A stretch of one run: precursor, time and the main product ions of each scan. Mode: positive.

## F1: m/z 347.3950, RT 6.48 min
MZ = [105.066, 137.058, 143.139, 165.136, 183.114, 213.128, 222.160, 239.166, 275.176, 289.181, 291.196, 345.118, 345.204, 345.239]
abundance = [14, 16, 37, 15, 21, 18, 14, 24, 15, 19, 16, 15, 100, 27]

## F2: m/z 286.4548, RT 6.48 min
MZ = [95.084, 106.086, 127.111, 147.078, 173.034, 199.148, 202.921, 210.124, 243.122, 268.298, 269.267, 277.070, 284.297, 284.333]
abundance = [76, 55, 57, 44, 50, 50, 60, 81, 51, 45, 49, 46, 71, 100]

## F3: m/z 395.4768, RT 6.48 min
MZ = [137.095, 193.118, 195.120, 199.119, 208.144, 249.083, 251.172, 311.172, 313.137, 319.218, 321.238, 362.188, 379.163, 393.210]
abundance = [49, 77, 59, 49, 99, 58, 50, 63, 56, 53, 50, 56, 54, 100]

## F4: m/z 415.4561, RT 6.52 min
MZ = [193.082, 227.138, 228.148, 233.114, 241.158, 269.153, 270.152, 273.147, 285.142, 288.169, 331.220, 397.231, 398.236, 399.244]
abundance = [100, 14, 26, 56, 13, 73, 31, 12, 18, 11, 11, 14, 25, 17]

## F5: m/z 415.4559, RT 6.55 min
MZ = [193.084, 194.088, 205.122, 228.147, 233.114, 235.131, 241.156, 269.151, 270.152, 356.189, 373.206, 397.239, 398.238, 399.247]
abundance = [77, 19, 16, 13, 82, 18, 14, 100, 18, 13, 19, 35, 16, 12]

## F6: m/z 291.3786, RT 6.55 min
MZ = [119.084, 121.099, 133.101, 135.117, 147.116, 149.131, 160.130, 175.109, 189.161, 213.164, 231.173, 249.184, 250.187, 273.214]
abundance = [16, 29, 35, 32, 26, 19, 24, 31, 17, 18, 35, 100, 27, 20]

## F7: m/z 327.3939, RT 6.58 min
MZ = [119.084, 133.099, 158.108, 159.119, 221.048, 227.199, 231.176, 249.184, 250.188, 265.176, 286.308, 291.235, 325.211, 325.325]
abundance = [43, 22, 26, 23, 22, 22, 38, 100, 35, 35, 31, 38, 54, 23]

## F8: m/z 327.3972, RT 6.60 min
MZ = [119.082, 125.098, 129.068, 147.117, 183.113, 189.158, 217.115, 228.183, 249.183, 286.306, 291.228, 293.218, 325.216, 325.332]
abundance = [58, 38, 36, 41, 62, 75, 40, 41, 79, 45, 100, 45, 84, 71]

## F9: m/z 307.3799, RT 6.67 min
MZ = [95.047, 109.105, 129.072, 149.025, 172.101, 179.116, 213.166, 221.164, 231.171, 262.136, 264.040, 267.156, 305.163, 305.209]
abundance = [31, 44, 33, 62, 34, 37, 32, 34, 30, 36, 36, 34, 100, 30]

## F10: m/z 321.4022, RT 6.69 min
MZ = [117.069, 119.082, 133.104, 151.093, 161.129, 193.157, 231.210, 233.187, 269.221, 274.938, 279.232, 294.930, 302.024, 305.251]
abundance = [57, 56, 61, 72, 53, 67, 56, 66, 53, 62, 55, 57, 83, 100]

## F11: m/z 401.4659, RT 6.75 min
MZ = [107.049, 185.094, 220.052, 222.007, 225.136, 293.189, 317.215, 321.246, 326.660, 331.189, 343.225, 358.210, 381.241, 399.251]
abundance = [5, 5, 6, 5, 5, 7, 5, 8, 6, 5, 6, 5, 6, 100]

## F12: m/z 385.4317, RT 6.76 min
MZ = [149.132, 155.112, 176.078, 217.082, 218.087, 233.171, 255.169, 258.167, 299.158, 315.200, 317.202, 367.222, 371.224, 380.949]
abundance = [10, 11, 11, 100, 12, 9, 11, 16, 11, 9, 12, 17, 9, 9]

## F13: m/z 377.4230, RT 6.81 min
MZ = [156.092, 179.840, 217.123, 218.173, 245.210, 251.168, 275.240, 282.185, 300.210, 314.171, 317.210, 335.192, 345.747, 375.251]
abundance = [27, 22, 22, 22, 28, 21, 20, 20, 43, 22, 27, 20, 21, 100]

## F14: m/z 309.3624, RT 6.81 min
MZ = [105.069, 125.102, 128.063, 149.098, 151.109, 161.096, 177.127, 201.165, 218.867, 247.165, 249.149, 266.189, 307.160, 307.215]
abundance = [88, 53, 56, 58, 52, 96, 57, 49, 57, 100, 92, 49, 68, 82]

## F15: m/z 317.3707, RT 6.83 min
MZ = [65.893, 117.071, 128.061, 135.117, 146.039, 158.961, 189.018, 195.781, 207.172, 273.888, 275.204, 315.161, 315.187, 315.224]
abundance = [9, 7, 7, 8, 8, 7, 11, 8, 14, 7, 17, 16, 12, 100]

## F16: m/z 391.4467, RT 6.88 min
MZ = [193.084, 208.142, 221.112, 237.147, 248.176, 249.148, 251.117, 275.161, 277.177, 292.163, 293.171, 294.175, 317.211, 389.226]
abundance = [8, 11, 9, 11, 18, 9, 10, 11, 9, 12, 100, 22, 8, 18]

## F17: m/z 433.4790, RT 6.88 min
MZ = [111.957, 123.115, 207.097, 209.132, 249.146, 250.150, 263.164, 286.182, 311.298, 312.297, 387.204, 403.199, 431.401, 431.785]
abundance = [10, 10, 10, 10, 100, 18, 26, 14, 17, 11, 11, 10, 9, 9]

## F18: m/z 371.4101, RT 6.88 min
MZ = [99.080, 155.107, 159.122, 175.110, 193.122, 195.135, 211.135, 211.170, 213.127, 225.990, 245.121, 309.953, 369.276, 369.415]
abundance = [31, 40, 34, 34, 100, 33, 49, 38, 41, 36, 55, 38, 41, 31]

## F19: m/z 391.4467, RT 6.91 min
MZ = [149.021, 206.127, 208.146, 237.143, 251.122, 263.169, 275.162, 278.179, 293.172, 294.175, 295.182, 317.203, 333.203, 389.227]
abundance = [9, 13, 9, 8, 11, 9, 26, 14, 100, 32, 10, 9, 10, 16]

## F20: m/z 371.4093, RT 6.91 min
MZ = [84.075, 111.079, 137.129, 155.070, 155.107, 177.169, 193.118, 211.131, 231.902, 245.112, 322.830, 328.225, 328.947, 329.173]
abundance = [37, 32, 25, 26, 28, 33, 45, 100, 25, 36, 26, 27, 29, 48]

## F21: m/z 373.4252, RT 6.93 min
MZ = [115.075, 141.147, 143.092, 189.094, 193.156, 195.125, 231.122, 245.119, 246.114, 313.156, 319.657, 329.200, 371.161, 371.217]
abundance = [4, 4, 5, 5, 4, 3, 4, 6, 4, 4, 4, 4, 6, 100]

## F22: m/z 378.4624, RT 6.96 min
MZ = [135.078, 174.076, 185.037, 217.154, 226.949, 231.031, 245.185, 249.044, 263.160, 301.214, 335.217, 337.175, 349.166, 376.246]
abundance = [33, 30, 28, 28, 29, 29, 45, 33, 34, 30, 64, 33, 43, 100]

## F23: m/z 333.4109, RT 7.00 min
MZ = [105.072, 107.086, 143.084, 155.083, 171.100, 187.157, 189.125, 255.174, 273.181, 274.186, 275.191, 291.191, 331.221, 331.268]
abundance = [17, 19, 29, 34, 22, 21, 58, 27, 100, 27, 24, 52, 20, 36]

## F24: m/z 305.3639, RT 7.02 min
MZ = [121.104, 131.089, 143.974, 149.136, 151.078, 151.112, 155.026, 172.108, 214.044, 262.184, 263.166, 265.205, 285.222, 303.143]
abundance = [52, 50, 45, 57, 51, 45, 56, 46, 44, 43, 100, 44, 45, 66]

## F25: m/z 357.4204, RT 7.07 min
MZ = [150.107, 177.128, 189.134, 209.093, 249.153, 272.881, 287.927, 289.191, 291.918, 299.200, 303.244, 341.198, 355.229, 355.278]
abundance = [47, 52, 67, 63, 51, 58, 46, 55, 58, 50, 53, 49, 100, 86]

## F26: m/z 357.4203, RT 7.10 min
MZ = [150.141, 161.137, 195.137, 196.140, 209.154, 213.148, 255.191, 301.151, 315.197, 321.248, 343.252, 343.280, 355.220, 355.284]
abundance = [19, 18, 100, 16, 17, 18, 23, 15, 16, 18, 19, 15, 16, 31]

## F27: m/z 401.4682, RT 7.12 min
MZ = [155.056, 159.038, 180.111, 193.166, 231.084, 243.138, 311.294, 321.240, 331.035, 335.262, 343.221, 355.216, 363.166, 385.271]
abundance = [53, 60, 53, 54, 48, 53, 80, 100, 47, 51, 57, 63, 53, 51]

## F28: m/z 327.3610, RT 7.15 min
MZ = [117.067, 132.099, 142.957, 185.090, 224.902, 239.876, 252.148, 253.854, 266.854, 285.042, 285.286, 286.314, 297.183, 303.282]
abundance = [70, 70, 89, 80, 83, 72, 87, 81, 70, 81, 72, 80, 100, 89]

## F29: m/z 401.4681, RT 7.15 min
MZ = [152.117, 158.103, 205.120, 231.087, 235.158, 303.153, 311.298, 315.222, 321.242, 327.195, 355.215, 383.255, 399.016, 399.242]
abundance = [68, 57, 48, 54, 48, 55, 60, 49, 97, 100, 65, 54, 53, 53]

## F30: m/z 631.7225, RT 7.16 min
MZ = [181.127, 239.091, 268.140, 277.210, 279.197, 327.083, 327.197, 328.200, 329.199, 330.213, 363.136, 371.167, 435.239, 628.455]
abundance = [8, 7, 7, 7, 7, 7, 100, 25, 18, 7, 7, 7, 7, 7]

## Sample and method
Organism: Cyanobacteria
Instrument: maXis
Study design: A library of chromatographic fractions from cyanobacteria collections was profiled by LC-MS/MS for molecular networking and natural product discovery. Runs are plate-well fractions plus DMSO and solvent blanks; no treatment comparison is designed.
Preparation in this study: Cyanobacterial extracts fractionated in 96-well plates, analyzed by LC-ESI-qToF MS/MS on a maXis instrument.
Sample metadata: method: LC-ESI-qToF MS/MS, maXis
Title: Cyanobacteria
Repository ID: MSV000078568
